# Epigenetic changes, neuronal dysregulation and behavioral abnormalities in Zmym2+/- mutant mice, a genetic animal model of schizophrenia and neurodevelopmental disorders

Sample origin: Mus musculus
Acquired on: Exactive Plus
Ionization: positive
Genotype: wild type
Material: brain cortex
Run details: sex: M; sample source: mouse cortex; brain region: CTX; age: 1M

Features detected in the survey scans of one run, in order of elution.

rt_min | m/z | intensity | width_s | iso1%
0.36 | 449.154 | 6.4e5 | 13 | 23
0.55 | 429.240 | 1.1e5 | 3 | 29
0.56 | 290.847 | 2.3e5 | 1 | -
0.56 | 274.873 | 2.2e5 | 1 | -
0.56 | 265.112 | 2.3e5 | 3 | 13
0.56 | 380.027 | 2.1e5 | 1 | 10
0.57 | 364.053 | 1.9e5 | 2 | 12
0.57 | 222.988 | 2.1e5 | 2 | 7
0.57 | 465.091 | 2.0e5 | 1 | 13
0.57 | 459.037 | 1.5e5 | 2 | 12
0.57 | 246.181 | 7.6e4 | 4 | -
0.57 | 421.111 | 7.1e4 | 1 | -
0.57 | 222.029 | 6.1e5 | 2 | 6
0.57 | 449.117 | 4.3e5 | 1 | 11
0.57 | 260.197 | 1.1e5 | 4 | 14
0.57 | 339.058 | 8.8e4 | 1 | -
0.57 | 443.063 | 8.5e4 | 2 | 13
0.57 | 361.040 | 8.5e4 | 1 | -
0.57 | 345.066 | 7.7e4 | 1 | -
0.58 | 323.084 | 2.5e5 | 1 | 8
0.58 | 433.143 | 1.9e5 | 1 | 13
0.58 | 454.153 | 1.9e5 | 1 | 13
0.58 | 432.172 | 2.7e5 | 1 | 16
0.58 | 282.049 | 2.2e5 | 2 | 9
0.58 | 448.099 | 2.0e5 | 1 | 12
0.58 | 307.110 | 1.7e5 | 1 | 8
0.58 | 438.179 | 1.5e5 | 1 | -
0.58 | 301.102 | 1.4e5 | 1 | -
0.58 | 411.161 | 1.0e5 | 2 | 15
0.58 | 317.029 | 1.0e5 | 2 | -
0.58 | 432.125 | 8.9e4 | 1 | -
0.58 | 364.904 | 8.0e4 | 3 | -
0.58 | 243.184 | 7.4e4 | 2 | -
0.58 | 348.930 | 7.3e4 | 4 | -
0.59 | 285.128 | 7.0e5 | 1 | 8
0.59 | 416.197 | 4.0e5 | 1 | 15
0.59 | 389.179 | 2.3e5 | 3 | 12
0.59 | 231.170 | 1.8e5 | 4 | -
0.59 | 397.144 | 1.3e5 | 2 | 10
0.59 | 547.267 | 1.0e5 | 1 | 23
0.59 | 542.231 | 7.0e4 | 1 | -
0.60 | 282.119 | 1.3e5 | 4 | 12
0.60 | 315.142 | 1.3e5 | 3 | 12
0.61 | 438.113 | 1.2e5 | 3 | 19
0.62 | 245.161 | 8.9e4 | 4 | 12
0.62 | 248.149 | 8.3e4 | 4 | -
0.63 | 284.099 | 2.2e5 | 4 | -
0.64 | 269.088 | 4.4e5 | 5 | -
0.64 | 422.139 | 3.4e5 | 5 | 15
0.64 | 372.151 | 3.3e5 | 5 | 16
0.64 | 229.154 | 2.4e5 | 4 | 13
0.64 | 415.157 | 7.3e4 | 4 | 14
0.65 | 308.047 | 4.8e5 | 6 | -
0.65 | 309.042 | 3.1e5 | 6 | 13
0.66 | 327.141 | 1.8e5 | 5 | 11
0.66 | 443.082 | 6.9e5 | 5 | 17
0.66 | 559.151 | 6.8e5 | 3 | 23
0.66 | 322.055 | 1.8e5 | 7 | 12
0.68 | 262.165 | 3.2e5 | 3 | 13
0.69 | 268.104 | 3.9e5 | 3 | 11
0.70 | 306.081 | 8.5e4 | 7 | -
0.70 | 229.032 | 1.5e5 | 7 | 10
0.74 | 543.155 | 8.2e4 | 3 | 20
0.74 | 411.113 | 3.1e5 | 3 | 16
0.75 | 291.048 | 3.0e5 | 4 | 10
0.75 | 527.159 | 7.3e4 | 4 | -
0.76 | 488.156 | 8.9e4 | 4 | 26
0.80 | 220.118 | 3.6e5 | 3 | 10
0.80 | 242.100 | 3.2e5 | 2 | 8
0.80 | 388.255 | 2.9e5 | 3 | 18
0.80 | 252.108 | 2.7e5 | 3 | 9
0.80 | 344.229 | 2.0e5 | 3 | 15
0.80 | 273.038 | 1.4e5 | 3 | 11
0.80 | 305.064 | 1.1e5 | 3 | 9
0.80 | 239.149 | 1.1e5 | 3 | 13
0.80 | 300.202 | 1.0e5 | 3 | 12
0.80 | 283.175 | 8.5e4 | 3 | 16
0.80 | 316.212 | 8.2e4 | 3 | 15
0.80 | 446.261 | 7.7e4 | 3 | 22
0.81 | 264.217 | 5.7e5 | 3 | 13
0.81 | 432.281 | 5.6e5 | 3 | 20
0.81 | 470.146 | 2.0e5 | 4 | 25
0.81 | 262.202 | 1.4e5 | 2 | 14
0.81 | 491.138 | 7.7e4 | 2 | 27
0.81 | 490.287 | 7.5e4 | 3 | 28
0.82 | 260.222 | 2.9e5 | 3 | 14
0.82 | 228.196 | 8.4e4 | 3 | 15
0.82 | 292.248 | 8.3e4 | 7 | 15
0.84 | 476.307 | 3.5e5 | 3 | 21
0.93 | 520.333 | 9.3e4 | 9 | -
2.42 | 264.217 | 1.2e5 | 33 | -
2.44 | 246.206 | 3.5e5 | 28 | -
2.46 | 279.236 | 9.7e4 | 24 | -
2.49 | 278.232 | 6.2e5 | 30 | -
2.60 | 652.412 | 7.1e4 | 5 | 30
2.67 | 271.115 | 1.2e5 | 30 | -
2.67 | 520.333 | 8.2e4 | 8 | 27
2.69 | 357.236 | 7.5e4 | 5 | -
2.72 | 260.222 | 1.4e5 | 18 | -
2.73 | 292.248 | 3.0e5 | 21 | -
